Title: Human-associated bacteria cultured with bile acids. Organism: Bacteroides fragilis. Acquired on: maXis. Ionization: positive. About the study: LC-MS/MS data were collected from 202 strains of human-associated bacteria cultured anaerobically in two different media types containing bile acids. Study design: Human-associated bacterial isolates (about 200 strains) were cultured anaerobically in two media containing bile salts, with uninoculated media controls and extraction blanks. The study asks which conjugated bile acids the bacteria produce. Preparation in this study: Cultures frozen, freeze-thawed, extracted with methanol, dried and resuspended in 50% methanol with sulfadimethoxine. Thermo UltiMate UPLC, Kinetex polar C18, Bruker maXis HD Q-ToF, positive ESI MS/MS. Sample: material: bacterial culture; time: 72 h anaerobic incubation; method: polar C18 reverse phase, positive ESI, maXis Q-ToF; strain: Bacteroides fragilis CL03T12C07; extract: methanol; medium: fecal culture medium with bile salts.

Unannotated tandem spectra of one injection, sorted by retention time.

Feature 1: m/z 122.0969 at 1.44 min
peaks = [
    (105.070, 100),
    (77.040, 60),
    (103.054, 50),
    (79.055, 24),
    (104.059, 17),
    (105.048, 12),
    (96.993, 9),
    (80.058, 7),
    (102.046, 6),
    (106.076, 6),
    (91.054, 5),
    (92.047, 5),
    (78.039, 5),
    (95.048, 3)
]

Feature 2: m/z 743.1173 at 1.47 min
peaks = [
    (622.029, 100),
    (122.099, 22),
    (105.069, 16),
    (623.028, 8),
    (106.075, 5),
    (559.329, 4),
    (479.018, 3),
    (357.180, 3),
    (575.121, 3),
    (645.876, 3),
    (197.090, 3),
    (269.057, 3),
    (97.053, 3),
    (331.064, 3)
]

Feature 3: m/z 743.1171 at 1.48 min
peaks = [
    (622.028, 100),
    (623.032, 38),
    (105.070, 27),
    (122.095, 22),
    (331.195, 6),
    (347.095, 5),
    (511.209, 5),
    (507.951, 5),
    (103.056, 5),
    (259.069, 5),
    (540.002, 5),
    (469.006, 4),
    (260.028, 4),
    (543.237, 4)
]

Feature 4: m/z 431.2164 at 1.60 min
peaks = [
    (280.117, 100),
    (234.112, 57),
    (318.134, 29),
    (262.107, 22),
    (86.062, 20),
    (84.083, 15),
    (166.091, 13),
    (319.134, 12),
    (281.122, 12),
    (131.054, 9),
    (252.122, 9),
    (235.114, 8),
    (174.094, 8),
    (114.052, 7)
]

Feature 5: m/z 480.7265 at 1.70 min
peaks = [
    (201.124, 100),
    (329.168, 41),
    (318.151, 36),
    (150.093, 24),
    (199.108, 19),
    (345.181, 18),
    (188.100, 17),
    (186.116, 17),
    (215.138, 14),
    (133.056, 14),
    (442.213, 14),
    (426.227, 14),
    (202.127, 13),
    (297.143, 13)
]

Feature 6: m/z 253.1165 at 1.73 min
peaks = [
    (120.081, 100),
    (166.084, 14),
    (191.121, 12),
    (121.083, 10),
    (136.063, 7),
    (174.068, 6),
    (227.130, 6),
    (160.076, 6),
    (185.936, 6),
    (103.055, 5),
    (164.108, 5),
    (96.047, 5),
    (146.909, 4),
    (148.109, 4)
]

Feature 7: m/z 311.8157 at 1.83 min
peaks = [
    (180.089, 100),
    (136.064, 18),
    (129.104, 14),
    (110.072, 12),
    (130.064, 10),
    (192.035, 9),
    (213.098, 8),
    (140.073, 8),
    (213.119, 8),
    (178.093, 8),
    (158.067, 7),
    (298.160, 7),
    (309.132, 7),
    (137.071, 7)
]

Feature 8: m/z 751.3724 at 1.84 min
peaks = [
    (751.373, 100),
    (301.186, 42),
    (244.161, 36),
    (526.294, 28),
    (147.113, 28),
    (381.157, 18),
    (284.113, 17),
    (396.200, 16),
    (84.078, 15),
    (304.105, 15),
    (588.451, 14),
    (380.161, 14),
    (200.038, 14),
    (748.324, 14)
]

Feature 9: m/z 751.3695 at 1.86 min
peaks = [
    (751.378, 100),
    (469.271, 19),
    (112.088, 15),
    (526.300, 14),
    (274.144, 13),
    (477.541, 11),
    (622.039, 11),
    (302.196, 11),
    (339.143, 11),
    (301.187, 10),
    (244.150, 10),
    (480.220, 10),
    (315.095, 10),
    (668.235, 9)
]

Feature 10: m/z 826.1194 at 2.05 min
peaks = [
    (622.030, 100),
    (188.072, 47),
    (623.032, 17),
    (205.098, 6),
    (624.031, 4),
    (146.065, 4),
    (391.164, 3),
    (189.068, 3),
    (316.114, 3),
    (623.090, 3),
    (241.119, 3),
    (468.070, 2),
    (551.081, 2),
    (160.078, 2)
]

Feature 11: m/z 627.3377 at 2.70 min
peaks = [
    (624.034, 100),
    (213.162, 58),
    (185.164, 55),
    (217.137, 47),
    (625.048, 36),
    (136.076, 35),
    (319.080, 30),
    (376.221, 27),
    (245.128, 23),
    (214.164, 22),
    (439.741, 19),
    (183.148, 19),
    (261.124, 18),
    (211.147, 16)
]

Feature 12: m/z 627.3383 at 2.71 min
peaks = [
    (624.040, 100),
    (185.166, 85),
    (213.161, 77),
    (136.077, 65),
    (270.118, 33),
    (319.089, 33),
    (217.135, 25),
    (261.123, 24),
    (337.227, 22),
    (537.279, 22),
    (365.222, 21),
    (521.261, 20),
    (245.122, 19),
    (320.086, 17)
]

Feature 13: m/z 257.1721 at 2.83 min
peaks = [
    (106.066, 100),
    (257.172, 30),
    (105.067, 19),
    (225.097, 16),
    (128.951, 14),
    (204.942, 13),
    (84.047, 13),
    (163.033, 12),
    (190.944, 11),
    (225.171, 11),
    (82.028, 11),
    (167.005, 10),
    (159.011, 10),
    (231.018, 10)
]

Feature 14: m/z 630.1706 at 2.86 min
peaks = [
    (303.087, 100),
    (331.099, 60),
    (476.120, 46),
    (304.090, 28),
    (325.073, 24),
    (153.022, 22),
    (477.119, 18),
    (487.121, 16),
    (326.073, 12),
    (331.065, 12),
    (483.113, 11),
    (521.108, 10),
    (334.085, 9),
    (484.121, 8)
]

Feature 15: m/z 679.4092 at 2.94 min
peaks = [
    (213.124, 100),
    (245.129, 43),
    (531.103, 23),
    (217.138, 22),
    (215.137, 21),
    (116.070, 19),
    (393.197, 19),
    (316.156, 19),
    (263.145, 18),
    (229.156, 17),
    (156.076, 16),
    (620.405, 16),
    (218.138, 15),
    (219.078, 15)
]

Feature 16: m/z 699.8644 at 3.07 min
peaks = [
    (699.871, 100),
    (644.015, 35),
    (579.330, 27),
    (605.257, 11),
    (438.210, 11),
    (240.098, 10),
    (370.109, 10),
    (636.824, 10),
    (410.226, 10),
    (471.080, 9),
    (524.902, 9),
    (437.204, 9),
    (309.198, 9),
    (651.843, 9)
]

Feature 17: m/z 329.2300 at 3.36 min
peaks = [
    (329.230, 100),
    (239.126, 26),
    (145.053, 11),
    (133.017, 10),
    (219.097, 8),
    (230.925, 8),
    (277.976, 8),
    (293.834, 8),
    (274.900, 8),
    (205.076, 7),
    (136.927, 7),
    (158.908, 7),
    (228.146, 7),
    (262.888, 7)
]

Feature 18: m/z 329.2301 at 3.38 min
peaks = [
    (329.228, 100),
    (226.975, 10),
    (297.678, 10),
    (298.130, 8),
    (111.047, 8),
    (136.935, 8),
    (153.068, 8),
    (170.117, 8),
    (179.029, 8),
    (291.189, 7),
    (173.129, 7),
    (193.902, 7),
    (259.082, 6),
    (151.027, 6)
]

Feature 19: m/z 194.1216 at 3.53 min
peaks = [
    (135.045, 100),
    (107.049, 46),
    (121.079, 11),
    (84.961, 10),
    (136.051, 10),
    (136.930, 9),
    (153.068, 7),
    (192.037, 7),
    (102.973, 7),
    (98.063, 7),
    (101.950, 7),
    (177.009, 6),
    (172.959, 6),
    (188.921, 6)
]

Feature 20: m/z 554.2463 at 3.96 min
peaks = [
    (554.248, 100),
    (536.234, 16),
    (499.302, 7),
    (537.244, 6),
    (504.321, 5),
    (278.898, 5),
    (332.977, 4),
    (435.827, 4),
    (373.452, 4),
    (149.970, 4),
    (489.026, 4),
    (250.166, 4),
    (484.021, 4),
    (379.283, 4)
]

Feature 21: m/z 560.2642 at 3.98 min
peaks = [
    (560.263, 100),
    (557.250, 7),
    (554.265, 5),
    (534.192, 5),
    (558.242, 5),
    (381.145, 4),
    (337.248, 3),
    (524.243, 3),
    (186.910, 3),
    (313.092, 3),
    (516.182, 3),
    (536.251, 3),
    (402.868, 3),
    (536.221, 3)
]

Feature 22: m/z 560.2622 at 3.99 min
peaks = [
    (560.261, 100),
    (558.235, 11),
    (555.248, 6),
    (554.237, 6),
    (516.191, 6),
    (557.238, 4),
    (413.282, 3),
    (506.229, 3),
    (422.177, 3),
    (226.015, 3),
    (267.089, 3),
    (381.011, 3),
    (441.051, 3),
    (386.172, 3)
]

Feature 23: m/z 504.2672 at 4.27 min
peaks = [
    (504.262, 100),
    (486.260, 28),
    (84.083, 11),
    (436.530, 11),
    (415.003, 10),
    (252.020, 9),
    (324.897, 9),
    (113.998, 9),
    (136.931, 8),
    (105.070, 7),
    (357.048, 7),
    (439.199, 7),
    (243.026, 7),
    (441.988, 7)
]

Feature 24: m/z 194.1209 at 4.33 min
peaks = [
    (135.045, 100),
    (107.050, 39),
    (90.904, 13),
    (142.088, 10),
    (172.952, 10),
    (170.920, 9),
    (118.923, 8),
    (84.964, 7),
    (124.992, 6),
    (124.052, 6),
    (125.987, 6),
    (188.929, 5),
    (192.026, 5),
    (129.957, 5)
]

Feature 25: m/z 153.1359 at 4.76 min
peaks = [
    (153.139, 100),
    (96.081, 38),
    (98.083, 26),
    (133.956, 18),
    (133.007, 15),
    (127.089, 14),
    (101.946, 13),
    (90.904, 12),
    (112.044, 12),
    (135.055, 12),
    (125.109, 12),
    (100.991, 11),
    (110.060, 11),
    (146.032, 10)
]

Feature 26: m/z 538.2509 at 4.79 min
peaks = [
    (538.251, 100),
    (520.244, 30),
    (502.227, 12),
    (521.244, 11),
    (391.930, 9),
    (452.209, 8),
    (405.203, 8),
    (327.016, 8),
    (98.991, 8),
    (475.226, 8),
    (436.707, 7),
    (491.228, 7),
    (474.000, 7),
    (495.288, 7)
]

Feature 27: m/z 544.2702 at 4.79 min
peaks = [
    (544.263, 100),
    (255.010, 10),
    (303.977, 9),
    (334.939, 8),
    (442.884, 8),
    (539.251, 8),
    (397.319, 8),
    (193.088, 7),
    (340.095, 7),
    (335.855, 7),
    (400.156, 7),
    (542.244, 7),
    (228.903, 7),
    (425.806, 7)
]

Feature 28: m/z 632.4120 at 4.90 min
peaks = [
    (355.263, 100),
    (465.252, 29),
    (356.267, 29),
    (373.274, 20),
    (447.242, 17),
    (466.257, 9),
    (431.276, 6),
    (483.268, 6),
    (374.277, 5),
    (357.268, 4),
    (337.251, 4),
    (448.245, 3),
    (410.262, 3),
    (428.269, 3)
]

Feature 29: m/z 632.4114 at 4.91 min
peaks = [
    (355.263, 100),
    (356.265, 32),
    (465.255, 27),
    (373.274, 23),
    (447.243, 20),
    (431.279, 12),
    (448.242, 7),
    (357.273, 6),
    (466.259, 5),
    (374.277, 4),
    (483.260, 4),
    (437.276, 4),
    (337.253, 3),
    (467.251, 3)
]

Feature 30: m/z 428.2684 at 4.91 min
peaks = [
    (355.263, 100),
    (356.267, 23),
    (245.156, 7),
    (147.119, 6),
    (411.219, 6),
    (213.163, 6),
    (373.275, 4),
    (227.180, 4),
    (247.171, 4),
    (337.250, 4),
    (357.277, 3),
    (145.099, 3),
    (393.215, 3),
    (119.086, 3)
]

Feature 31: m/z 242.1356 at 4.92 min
peaks = [
    (224.124, 100),
    (215.119, 80),
    (197.108, 61),
    (206.117, 57),
    (233.130, 53),
    (107.087, 33),
    (93.072, 27),
    (159.115, 25),
    (161.077, 24),
    (163.072, 24),
    (169.073, 23),
    (210.108, 22),
    (177.083, 21),
    (196.097, 21)
]

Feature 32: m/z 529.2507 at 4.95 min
peaks = [
    (431.278, 100),
    (432.280, 17),
    (449.287, 12),
    (433.295, 9),
    (447.238, 8),
    (465.253, 8),
    (355.257, 6),
    (173.134, 6),
    (187.038, 5),
    (411.227, 5),
    (448.239, 5),
    (299.117, 5),
    (429.229, 5),
    (454.228, 5)
]

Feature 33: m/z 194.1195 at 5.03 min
peaks = [
    (135.044, 100),
    (107.051, 55),
    (136.047, 27),
    (188.923, 17),
    (123.964, 13),
    (170.915, 10),
    (77.037, 10),
    (105.031, 10),
    (92.902, 9),
    (112.029, 9),
    (117.072, 9),
    (133.063, 9),
    (100.067, 8),
    (124.009, 8)
]

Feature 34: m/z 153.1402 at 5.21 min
peaks = [
    (153.137, 100),
    (96.081, 28),
    (122.031, 12),
    (123.094, 12),
    (143.935, 12),
    (90.950, 10),
    (108.974, 9),
    (117.937, 8),
    (82.064, 8),
    (113.941, 6)
]

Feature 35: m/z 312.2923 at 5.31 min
peaks = [
    (136.930, 100),
    (238.846, 80),
    (228.134, 66),
    (150.136, 65),
    (289.955, 64),
    (190.974, 61),
    (192.928, 60),
    (204.043, 57),
    (154.941, 53),
    (152.984, 52),
    (189.043, 52),
    (224.147, 52),
    (234.954, 49),
    (256.805, 48)
]

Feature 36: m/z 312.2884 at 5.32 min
peaks = [
    (228.902, 100),
    (81.071, 85),
    (101.060, 82),
    (278.938, 82),
    (279.171, 77),
    (211.861, 76),
    (215.094, 72),
    (114.978, 69),
    (135.041, 69),
    (95.082, 68),
    (277.905, 68),
    (201.945, 65),
    (155.146, 62),
    (230.888, 58)
]

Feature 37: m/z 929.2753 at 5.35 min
peaks = [
    (308.255, 100),
    (644.002, 16),
    (309.262, 14),
    (323.157, 12),
    (212.092, 11),
    (126.058, 9),
    (285.114, 9),
    (657.354, 9),
    (473.125, 8),
    (551.300, 8),
    (302.153, 8),
    (311.223, 8),
    (99.046, 8),
    (246.097, 8)
]

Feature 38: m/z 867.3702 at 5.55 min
peaks = [
    (453.170, 100),
    (454.170, 25),
    (455.167, 13),
    (437.198, 7),
    (358.215, 7),
    (478.262, 5),
    (729.348, 5),
    (734.851, 5),
    (473.188, 5),
    (452.259, 4),
    (603.760, 4),
    (638.883, 4),
    (125.099, 4),
    (184.078, 4)
]

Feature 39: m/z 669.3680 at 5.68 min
peaks = [
    (669.371, 100),
    (447.243, 9),
    (507.824, 8),
    (382.907, 8),
    (498.999, 8),
    (363.064, 8),
    (427.055, 7),
    (514.242, 7),
    (261.150, 7),
    (295.863, 7),
    (233.995, 6),
    (262.936, 6),
    (456.118, 6),
    (284.917, 6)
]

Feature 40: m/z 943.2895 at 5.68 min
peaks = [
    (322.273, 100),
    (323.277, 23),
    (853.829, 13),
    (755.545, 11),
    (498.462, 11),
    (647.252, 11),
    (429.162, 9),
    (618.269, 9),
    (645.849, 9),
    (342.876, 9),
    (805.536, 9),
    (808.042, 9),
    (292.229, 8),
    (317.869, 8)
]

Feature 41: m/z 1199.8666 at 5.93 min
peaks = [
    (415.282, 100),
    (416.286, 27),
    (807.574, 24),
    (433.293, 14),
    (808.577, 13),
    (417.289, 4),
    (809.581, 4),
    (434.297, 4)
]

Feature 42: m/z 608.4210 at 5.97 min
peaks = [
    (357.279, 100),
    (358.283, 35),
    (449.260, 15),
    (431.255, 13),
    (467.268, 11),
    (415.287, 10),
    (247.171, 8),
    (421.280, 7),
    (450.254, 7),
    (412.778, 7),
    (394.765, 6),
    (195.135, 5),
    (209.157, 5),
    (413.284, 5)
]

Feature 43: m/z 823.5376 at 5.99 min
peaks = [
    (823.540, 100),
    (449.254, 61),
    (431.249, 55),
    (467.263, 36),
    (437.202, 24),
    (437.262, 19),
    (429.210, 16),
    (450.262, 15),
    (357.277, 14),
    (567.578, 12),
    (432.250, 11),
    (693.090, 11),
    (388.863, 10),
    (665.354, 10)
]

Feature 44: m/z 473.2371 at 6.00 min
peaks = [
    (415.284, 100),
    (431.246, 75),
    (80.949, 67),
    (449.252, 56),
    (437.268, 42),
    (395.225, 28),
    (413.231, 27),
    (337.206, 19),
    (467.268, 19),
    (133.978, 16),
    (363.715, 15),
    (82.946, 14),
    (250.959, 13),
    (93.078, 13)
]

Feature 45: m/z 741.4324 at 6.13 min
peaks = [
    (741.434, 100),
    (534.803, 16),
    (738.508, 15),
    (669.360, 13),
    (553.297, 12),
    (558.514, 12),
    (169.029, 12),
    (226.150, 11),
    (175.152, 11),
    (737.500, 10),
    (552.491, 10),
    (469.241, 9),
    (375.018, 9),
    (649.602, 9)
]

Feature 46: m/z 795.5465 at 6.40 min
peaks = [
    (795.546, 100),
    (184.072, 34),
    (266.291, 10),
    (737.493, 10),
    (146.985, 9),
    (613.561, 9),
    (539.524, 9),
    (138.052, 9),
    (120.003, 9),
    (397.149, 8),
    (265.017, 8),
    (352.903, 8),
    (569.246, 7),
    (688.079, 7)
]

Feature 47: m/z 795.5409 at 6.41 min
peaks = [
    (795.545, 100),
    (184.074, 31),
    (253.044, 12),
    (738.584, 11),
    (432.243, 10),
    (736.557, 10),
    (734.924, 9),
    (755.490, 9),
    (245.132, 9),
    (131.073, 9),
    (303.239, 9),
    (326.071, 9),
    (669.084, 8),
    (359.028, 8)
]

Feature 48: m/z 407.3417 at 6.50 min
peaks = [
    (407.342, 100),
    (184.075, 16),
    (209.110, 6),
    (125.019, 6),
    (179.012, 6),
    (369.968, 6),
    (111.081, 5),
    (339.183, 5),
    (264.273, 5),
    (253.096, 5),
    (405.259, 5),
    (195.090, 4),
    (135.116, 4),
    (405.181, 4)
]

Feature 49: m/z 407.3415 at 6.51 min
peaks = [
    (407.342, 100),
    (143.009, 12),
    (203.063, 11),
    (102.054, 10),
    (243.022, 9),
    (387.291, 9),
    (189.082, 9),
    (245.990, 9),
    (405.261, 9),
    (405.170, 9),
    (116.984, 8),
    (292.305, 8),
    (247.128, 7),
    (250.253, 7)
]

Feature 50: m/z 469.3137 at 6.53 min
peaks = [
    (469.312, 100),
    (398.258, 23),
    (447.278, 12),
    (415.291, 12),
    (301.053, 12),
    (170.030, 12),
    (85.028, 11),
    (227.202, 11),
    (336.796, 11),
    (326.823, 11),
    (371.242, 11),
    (350.111, 10),
    (390.857, 10),
    (257.264, 9)
]

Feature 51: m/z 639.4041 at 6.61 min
peaks = [
    (639.409, 100),
    (253.142, 11),
    (637.102, 10),
    (200.951, 8),
    (311.296, 8),
    (519.883, 7),
    (137.060, 6),
    (379.833, 6),
    (275.282, 6),
    (325.042, 5),
    (309.207, 5),
    (346.881, 5),
    (223.040, 5),
    (283.255, 5)
]

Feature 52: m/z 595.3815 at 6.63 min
peaks = [
    (595.384, 100),
    (184.075, 24),
    (312.294, 9),
    (409.109, 8),
    (294.706, 8),
    (593.346, 8),
    (133.088, 7),
    (559.444, 7),
    (311.292, 7),
    (224.037, 6),
    (167.055, 6),
    (535.344, 6),
    (406.209, 6),
    (534.974, 6)
]

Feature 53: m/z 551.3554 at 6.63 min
peaks = [
    (551.355, 100),
    (549.053, 12),
    (171.067, 11),
    (549.348, 10),
    (215.083, 9),
    (470.877, 9),
    (300.289, 9),
    (246.109, 9),
    (386.256, 8),
    (479.268, 8),
    (301.067, 8),
    (457.780, 8),
    (426.219, 8),
    (184.077, 7)
]

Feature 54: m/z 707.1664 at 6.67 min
peaks = [
    (707.174, 100),
    (184.073, 82),
    (300.068, 10),
    (317.201, 9),
    (523.152, 9),
    (244.136, 7),
    (331.938, 7),
    (520.741, 6),
    (548.536, 6),
    (328.825, 6),
    (427.205, 6),
    (619.073, 6),
    (187.028, 6),
    (104.106, 5)
]

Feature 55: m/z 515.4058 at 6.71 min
peaks = [
    (83.061, 100),
    (455.333, 16),
    (84.063, 5),
    (456.345, 4),
    (513.436, 2),
    (182.078, 1),
    (219.937, 1),
    (512.503, 1),
    (254.852, 1),
    (177.016, 1),
    (513.353, 1),
    (256.261, 1)
]

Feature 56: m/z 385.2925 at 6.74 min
peaks = [
    (385.292, 100),
    (184.071, 11),
    (123.076, 9),
    (95.083, 8),
    (284.810, 7),
    (236.242, 7),
    (116.075, 6),
    (383.224, 6),
    (237.244, 6),
    (103.021, 6),
    (80.946, 6),
    (121.101, 6),
    (198.871, 6),
    (383.274, 6)
]

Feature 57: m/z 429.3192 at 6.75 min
peaks = [
    (429.320, 100),
    (90.977, 15),
    (169.033, 13),
    (174.983, 10),
    (184.889, 10),
    (184.982, 10),
    (86.098, 9),
    (114.057, 9),
    (208.968, 9),
    (282.280, 9),
    (211.169, 8),
    (230.094, 8),
    (102.054, 8),
    (268.079, 8)
]

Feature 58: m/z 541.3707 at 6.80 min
peaks = [
    (541.371, 100),
    (264.267, 26),
    (469.319, 17),
    (397.259, 10),
    (256.267, 9),
    (282.276, 9),
    (249.049, 9),
    (407.238, 9),
    (311.296, 8),
    (371.237, 8),
    (385.185, 7),
    (247.107, 7),
    (221.042, 7),
    (164.932, 7)
]

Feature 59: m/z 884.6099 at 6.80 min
peaks = [
    (884.607, 100),
    (766.572, 12),
    (305.982, 10),
    (86.096, 8),
    (825.627, 6),
    (539.532, 6),
    (538.521, 5),
    (252.235, 4),
    (493.015, 4),
    (184.073, 4),
    (569.285, 4),
    (881.609, 4),
    (767.588, 4),
    (163.132, 4)
]

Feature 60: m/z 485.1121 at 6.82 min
peaks = [
    (485.113, 100),
    (466.354, 9),
    (184.073, 8),
    (227.042, 7),
    (193.127, 6),
    (201.115, 6),
    (237.111, 6),
    (188.103, 6),
    (161.093, 6),
    (483.492, 6),
    (428.233, 5),
    (478.921, 5),
    (439.380, 5),
    (255.233, 5)
]

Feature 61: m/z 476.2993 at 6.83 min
peaks = [
    (476.297, 100),
    (184.075, 45),
    (251.048, 36),
    (307.105, 33),
    (299.063, 23),
    (474.311, 21),
    (225.044, 17),
    (242.031, 16),
    (356.072, 16),
    (184.889, 14),
    (217.962, 14),
    (419.241, 14),
    (294.147, 14),
    (303.198, 14)
]

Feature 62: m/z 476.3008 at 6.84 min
peaks = [
    (476.298, 100),
    (184.077, 21),
    (90.979, 18),
    (307.112, 16),
    (97.066, 14),
    (254.167, 13),
    (474.286, 13),
    (363.178, 11),
    (420.243, 11),
    (251.041, 10),
    (281.050, 10),
    (341.019, 10),
    (241.234, 10),
    (298.094, 10)
]

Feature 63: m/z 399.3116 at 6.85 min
peaks = [
    (399.310, 100),
    (265.272, 18),
    (264.273, 17),
    (175.016, 14),
    (121.064, 12),
    (224.170, 9),
    (303.177, 9),
    (185.986, 8),
    (397.254, 8),
    (134.978, 8),
    (121.048, 7),
    (381.294, 7),
    (375.157, 7),
    (115.965, 7)
]

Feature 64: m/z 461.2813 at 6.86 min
peaks = [
    (225.043, 100),
    (461.279, 54),
    (299.059, 40),
    (281.051, 30),
    (459.328, 23),
    (458.330, 20),
    (223.063, 18),
    (184.885, 15),
    (207.030, 12),
    (354.280, 12),
    (184.070, 11),
    (265.278, 10),
    (188.974, 10),
    (87.101, 9)
]

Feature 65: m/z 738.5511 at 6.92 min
peaks = [
    (738.548, 100),
    (184.073, 7),
    (145.123, 4),
    (484.330, 2),
    (264.257, 2),
    (518.659, 2),
    (735.495, 2),
    (736.524, 1),
    (90.979, 1),
    (439.384, 1),
    (101.067, 1),
    (691.513, 1),
    (683.516, 1),
    (680.953, 1)
]

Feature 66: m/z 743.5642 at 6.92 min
peaks = [
    (743.565, 100),
    (739.551, 14),
    (740.553, 11),
    (184.072, 10),
    (741.561, 5),
    (741.427, 2),
    (267.123, 2),
    (308.305, 1),
    (617.899, 1),
    (484.242, 1),
    (339.301, 1),
    (638.614, 1),
    (606.546, 1),
    (308.174, 1)
]

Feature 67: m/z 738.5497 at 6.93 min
peaks = [
    (738.548, 100),
    (184.075, 4),
    (145.122, 2),
    (484.331, 2),
    (185.079, 1),
    (558.494, 1),
    (735.482, 1),
    (683.486, 1),
    (736.506, 1),
    (681.088, 1),
    (720.511, 1),
    (407.279, 1),
    (457.331, 1),
    (402.069, 1)
]

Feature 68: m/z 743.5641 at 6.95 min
peaks = [
    (743.566, 100),
    (740.555, 19),
    (739.553, 18),
    (741.557, 4),
    (184.074, 4),
    (99.117, 1),
    (605.551, 1),
    (741.483, 1),
    (461.360, 1),
    (606.544, 1),
    (577.493, 1),
    (109.103, 1),
    (264.270, 1)
]

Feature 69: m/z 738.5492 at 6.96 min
peaks = [
    (738.549, 100),
    (484.324, 2),
    (145.123, 1),
    (184.072, 1),
    (558.485, 1),
    (576.496, 1)
]

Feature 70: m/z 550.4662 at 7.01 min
peaks = [
    (264.270, 100),
    (282.275, 31),
    (252.268, 29),
    (184.076, 25),
    (270.096, 22),
    (305.138, 22),
    (548.359, 22),
    (208.066, 21),
    (547.399, 20),
    (270.981, 19),
    (185.020, 18),
    (288.941, 18),
    (210.996, 17),
    (119.054, 17)
]

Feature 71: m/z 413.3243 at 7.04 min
peaks = [
    (413.325, 100),
    (184.076, 3),
    (153.061, 2),
    (316.084, 2),
    (343.167, 2),
    (228.938, 2),
    (314.288, 2),
    (90.977, 2),
    (261.054, 2),
    (395.238, 2),
    (183.003, 2),
    (193.162, 2),
    (198.081, 2),
    (338.257, 2)
]
